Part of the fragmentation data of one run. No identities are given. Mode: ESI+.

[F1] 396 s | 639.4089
strong (>30%): 639.4052
medium (5-30%): 80.9485 369.2374 92.8663 238.9872 227.2047 368.8264 252.2796 90.9742 242.8509 346.9120 437.2590 625.3939 413.3696 328.1504 391.1960 387.0418 637.4712 200.9505 346.7903
weak (<5%): 635.2198 636.4210 265.2655 380.2391 441.2707 636.1284 311.2918 320.2713

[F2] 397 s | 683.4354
strong (>30%): 683.4357
medium (5-30%): 346.7814 226.9504 216.9226 361.0818 680.5162 681.3956 539.5266 382.3420 338.8954 308.9729 536.8618 565.5060 122.0607 348.1578 437.1875 363.8192 488.2708 252.2419 348.8947 666.1801 546.4805 263.0506 305.1310 550.8758 644.2379 314.9859 352.9146

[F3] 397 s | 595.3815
strong (>30%): 595.3885
medium (5-30%): 200.9503 482.1670 230.9308 312.3239 213.0548 252.8763 592.4074 216.9312 524.2854 573.6844 228.1013 437.1887 254.8741 341.2380 184.8734 264.2662 346.7922 578.3510 158.9652 526.2885 460.7967 321.2218 510.2704 593.3001 251.0858 328.3120 478.2090

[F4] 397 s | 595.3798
strong (>30%): 595.3761
medium (5-30%): 320.8549 184.8925 226.9507 346.7788 252.8744 128.9543 96.0906 178.1235 200.9634 312.3312 591.8628 483.2487 203.0626
weak (<5%): 537.1735 80.9486 185.8931 592.4464 283.2618 442.8378 497.2948 592.5170 151.1209 264.2596 396.8936 574.3226 190.9686 459.1289

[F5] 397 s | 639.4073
strong (>30%): 639.4091
medium (5-30%): 226.9512 123.0474 158.9644 80.9492 184.0744 294.8555 420.2259 438.8501 457.8135 234.9776 264.2682 449.2484 574.3622 287.1440 465.2107 113.0494 359.0685 90.9801 361.2337 636.9122 163.0757 346.7921 438.2585 352.8484 184.8896 238.9248 343.1305

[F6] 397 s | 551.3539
strong (>30%): 551.3549
medium (5-30%): 345.2377 264.2650 158.9681 145.0148 364.1952 535.3071 280.8998 288.8661 326.2009 366.9779 433.2328 438.2695 226.9506 243.8446 270.2330 131.0405 379.2862 418.3162 549.5145
weak (<5%): 235.1678 425.2057 270.9096 549.4019 278.2838 394.8787 82.9456 494.0119

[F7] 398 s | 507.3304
strong (>30%): 507.3297
medium (5-30%): 184.8896 90.9763 505.1082 393.1927 254.9027 184.0746 112.0460 250.9361 229.2688 333.1334 364.1523 372.1340 505.3615 291.1539 254.8659 411.0924 314.7594 293.1501 243.1243 421.1778 238.8833 80.9504 209.1129
weak (<5%): 447.2359

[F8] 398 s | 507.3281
strong (>30%): 507.3316
medium (5-30%): 437.2657 223.9979 437.1950 142.0633 128.9552 438.2695 505.3594 415.1897 439.2833 371.1625 505.3049 200.9474 90.9756 184.8921 189.0241 358.0078 135.0791 284.3009 226.1160 457.3628 147.1102 186.9072 369.3339 211.1283 124.0298 264.2686 242.8533

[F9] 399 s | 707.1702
strong (>30%): 184.0726 707.1679
medium (5-30%): 185.0751 368.8884 310.8320 234.9218 101.0685 227.8780 270.2853 225.0384 573.3393 705.6123 270.0018 264.2686 351.1619 170.0078 174.9514 425.3817 437.1849 408.2113 176.0327 336.9220 371.1590 653.5591 481.4157 186.0736 227.9494 273.1617

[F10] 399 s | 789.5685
strong (>30%): 184.0724 789.5605
medium (5-30%): 378.9154 312.8329 200.9512 787.0834 319.9768 446.9092 536.8096 158.9661 786.6136 242.9425 710.8712 185.0722 260.9117 90.9763 124.9978 324.8715 104.1053 380.8535 467.9834 724.5338 559.4295 667.8598 430.9184 270.2805 754.7165 252.8843

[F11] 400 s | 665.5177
strong (>30%): 524.5055 522.4877 525.5012
medium (5-30%): 226.9505 506.4930 313.2950 663.4570 523.5023 158.9627 252.2697 359.0159 621.4170 663.3893 507.4911 662.6271 264.2701 159.0477 184.8936 294.2755 355.0688 95.0471 174.9743 314.2938 372.1327 526.5012 80.0276 353.9236 558.9731

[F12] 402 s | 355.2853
strong (>30%): 355.2824
medium (5-30%): 184.8905 103.0210 129.0737 101.0409 212.1592 106.0733 116.0641 271.1961 96.9968 78.9870 133.1022 107.0872 121.0340 147.0842 192.1103 97.1021 117.0352 167.0291 203.1420 121.0495 149.1309 185.8954 151.0593 77.0036 97.0416 169.1037 208.1372

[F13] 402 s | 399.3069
strong (>30%): 399.3050
medium (5-30%): 264.2767 235.0610 309.2224 146.1023 285.2967 297.2828 369.3398 81.0703 125.0922 284.8596 310.3597
weak (<5%): 316.0119

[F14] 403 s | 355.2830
strong (>30%): 355.2824 90.9775
medium (5-30%): 99.0262 101.0442 95.0862 184.8880 211.1560 185.1370 131.0527 115.0578 245.0262 195.1259 78.9999 213.0584 78.9839 119.0524 311.3445 85.0099 297.2518 201.1662 255.2086 144.0871 81.0036 155.9615 219.0933

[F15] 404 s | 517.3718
strong (>30%): 517.3730
medium (5-30%): 128.9539 184.8887 244.8513 477.2650 410.3234 396.1703 459.2397 515.5184 126.0904 211.1779 190.9001 252.8862 515.3563 256.2646 338.7972 380.1802 273.0087 283.2603 406.8990 499.9305
weak (<5%): 268.9599 216.9226 336.2816 336.9456 264.2630 264.1128 296.8655

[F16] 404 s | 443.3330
strong (>30%): 443.3318
medium (5-30%): 242.8441 128.9563 286.1326 284.1806 229.0708 209.0999 244.9319 174.9725 237.1047 256.9796 378.1743 440.4187
weak (<5%): 182.8917 384.1937

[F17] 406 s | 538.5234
strong (>30%): 264.2690 200.9536
medium (5-30%): 282.2768 265.2741 283.2837 184.8865 252.2682 158.9640 336.9265 162.1428
weak (<5%): 281.2920 121.1075 95.0556 111.1211 248.2604 257.2722 97.0486 204.1071 404.9212 436.4000 83.0862 173.1329 504.0901 256.2641 397.2315 149.0441 219.2129 238.9303

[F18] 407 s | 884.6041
strong (>30%): 884.6003
medium (5-30%): 226.9508 336.9290 200.9534 713.5026 499.1545 268.9768 137.0576 379.2550 265.2742
weak (<5%): 420.8995 494.8842 264.2799 433.1725 494.8109 550.7795 575.4270 697.4742 703.6370 881.5744 694.5084 206.1072 310.9402 106.9609 362.9173 158.9622 762.8695 764.4028

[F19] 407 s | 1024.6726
strong (>30%): 264.2698 520.5068
medium (5-30%): 521.5129 884.6180 226.9539 502.4915 265.2674 336.9268 845.6047 282.2745 252.2661 753.5905 344.0305 446.8991 283.2827 519.1141 682.5677 140.0648 1007.6469 1009.7043 505.2505 537.1910 85.0299 620.0035 614.6368 277.2578 294.9338 376.9656

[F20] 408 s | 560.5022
strong (>30%): 560.4978
medium (5-30%): 184.8871 370.3882 543.5094 266.1723 172.1093 279.2753 162.9398 262.8729 359.2146 286.9875 296.9425 140.0685 186.8903 216.9312 557.3943 219.0252 386.8012 501.3875 90.9770 322.9647 557.5865 82.9448 327.1262 468.1785 286.8372 540.5275 424.9453

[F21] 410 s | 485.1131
strong (>30%): 485.1097
medium (5-30%): 437.2560 158.9632 482.2541 81.0679 128.9565
weak (<5%): 105.0688 107.0510 80.9354 195.0785 228.2377 216.9204 483.2130 357.0657 215.0356 263.0142 300.8074 302.8228 137.1313 428.4228 297.2794 438.2760 466.3789

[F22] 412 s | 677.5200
strong (>30%): 200.9526 536.5019 537.5053 336.9265
medium (5-30%): 294.2787 404.9097 675.4174 270.2844 252.2711 90.9784 201.9495 267.2359 174.9614 184.0739 306.0723 250.2590 519.4924
weak (<5%): 268.8649 538.5070 123.1228 539.5271 341.2755 463.8147 133.0990 307.1399 393.3151 444.5200 283.2620

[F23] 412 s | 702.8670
strong (>30%): 226.9524 184.0733 158.9656
medium (5-30%): 558.4910 362.9296 90.9773 656.4640 292.2680 559.4822 560.4990 699.5054 136.0642 430.9118 687.7507
weak (<5%): 657.4689 183.1718 335.2756 228.9608 378.2999 700.4563 390.2532 433.0056 530.9155 635.4112 244.9555 265.2740 499.1400 615.1720

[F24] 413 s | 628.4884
strong (>30%): 560.5054 561.5003
medium (5-30%): 158.9634 90.9781 562.5081 264.2683 184.8918 200.9471 626.5845 286.8436 490.5000 226.9525 626.3603 488.8893 626.4804 174.9521 284.8084 262.8652 403.8243 253.2727 265.2692 341.1178 341.3553 382.3330 618.4004 341.2458 352.8924 463.1375

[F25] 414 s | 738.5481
strong (>30%): 738.5497
medium (5-30%): 226.9519 184.0732 735.4932 558.4886 736.5247 672.6216 185.0751 736.4951 559.4927 200.9446 264.9308 674.6458
weak (<5%): 362.9336 719.1362 378.2452 463.1885 673.6337 674.4965 502.2206 421.1401 248.2482 736.6213 372.2451 693.3687 693.9717 264.2751 334.1598

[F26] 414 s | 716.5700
strong (>30%): 264.2703 184.0741 518.4926
medium (5-30%): 282.2800 252.2721 310.9290 536.5055 265.2708 519.5008 255.2528 226.9495 506.4987 377.2501 577.5227 507.5121 713.3492 200.9498 242.9326 394.8961 158.9650 248.2523 698.5541 456.2662 272.2591 378.9189 478.3938 713.5309 266.2825

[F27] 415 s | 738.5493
strong (>30%): 738.5482
medium (5-30%): 184.0762
weak (<5%): 200.9550 226.9525 484.3250 90.9772 558.4941 735.5242 691.5072 576.4861 672.6214 736.6288 736.5058 682.4840 735.4698 158.9693 511.8491 264.9279 673.6189 496.3524 285.2276 735.5788 553.2587 683.4995 578.5187 509.2859 406.1605 673.4958

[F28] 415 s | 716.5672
strong (>30%): 264.2696 184.0746 252.2690 265.2705
medium (5-30%): 536.5004 518.4954 174.9504 282.2779 272.2589 520.5074 200.9512 519.4938 506.4920 252.8765 254.2447 310.9337 253.2778
weak (<5%): 226.9538 378.9112 574.5164 508.4911 537.5068 266.2612 347.2778 698.5535 575.5116 455.2535 95.0855

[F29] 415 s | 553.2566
strong (>30%): 553.2596
medium (5-30%): 419.1788 550.6193 226.9510 551.6274
weak (<5%): 420.1849 200.9465 159.9756 158.9627 128.9537 82.9480 551.1142 147.1219 284.8130 340.8281 262.8787 264.2686 353.2646 328.9173 86.0703 156.9877 149.0273 323.1995 256.2641 298.3432 350.1261 534.5755 90.9776

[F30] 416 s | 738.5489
strong (>30%): 738.5497
medium (5-30%): 184.0737
weak (<5%): 735.4924 226.9523 484.3243 200.9563 264.9301 558.4641 672.6260 185.0759 90.9760 559.5021 158.9690 235.1034 485.3284 691.5193 736.4948

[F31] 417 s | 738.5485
strong (>30%): 738.5487
weak (<5%): 184.0712 558.4788 672.6326 577.5027 720.5316 484.3263 735.4890

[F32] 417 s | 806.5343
strong (>30%): 738.5485 739.5496
medium (5-30%): 740.5574 226.9495 200.9513
weak (<5%): 184.0765 741.5689 682.4772 673.6234 185.0768 264.9308 158.9614 672.6281 627.5958 550.5145

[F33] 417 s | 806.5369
strong (>30%): 738.5466 739.5540
medium (5-30%): 740.5546 226.9508
weak (<5%): 200.9521 741.5569 430.9146 90.9769

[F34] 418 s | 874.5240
strong (>30%): 738.5485 739.5517
medium (5-30%): 226.9510 740.5604 158.9639 362.9307 200.9553
weak (<5%): 326.0618 472.9037 767.3931 352.8893 336.9265 437.1953 145.0249 394.8800 672.6987 741.5568 760.5342 870.7255 248.8882 740.9663 608.8776 189.0700 207.0987 671.5088 734.8616 242.9400 825.1788

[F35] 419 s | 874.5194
strong (>30%): 738.5454 739.5504
medium (5-30%): 740.5581 200.9536 326.0592 741.5539 264.2678
weak (<5%): 158.9630 226.9596 446.8993 201.9623 739.3401 336.9309 216.9482 294.9400 870.5758 708.8187 389.8511 362.9279 556.7953 405.3014 261.0629 718.4402 871.6437 228.0796 365.2836 694.6678 311.3150

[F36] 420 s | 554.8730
strong (>30%): 554.8729 264.2721 216.9188 226.9529 311.2913
medium (5-30%): 158.9653 252.2762 553.3523 552.6069 551.6301 552.6529 553.2742 282.2869 548.0075 265.2744 80.9475 200.9510 153.1295 536.5164 536.5702 520.5193 438.2810 499.1497 284.9221 461.2068 552.2175 284.8183 239.2276

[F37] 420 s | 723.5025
strong (>30%): 723.5015 184.0762
medium (5-30%): 226.9505 721.5114 542.4913 200.9521 455.2668 666.4982 158.9675 167.9774 252.8811 185.9908 185.0857 452.2953 497.2732 521.5519 707.2437 456.2688 454.9550 517.8517 313.2773 122.9384 404.9290 720.6310 242.9441 321.2025 454.3303 455.2298

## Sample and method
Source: Prevotella denticola
MS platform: maXis
Study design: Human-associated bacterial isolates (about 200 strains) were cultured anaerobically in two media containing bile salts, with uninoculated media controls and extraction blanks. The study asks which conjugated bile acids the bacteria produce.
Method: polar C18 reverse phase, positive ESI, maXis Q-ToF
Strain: Prevotella denticola F0289, Oral Taxon 291
Time: 72 h anaerobic incubation
Medium: fecal culture medium with bile salts
Material: bacterial culture
Extract: methanol
Data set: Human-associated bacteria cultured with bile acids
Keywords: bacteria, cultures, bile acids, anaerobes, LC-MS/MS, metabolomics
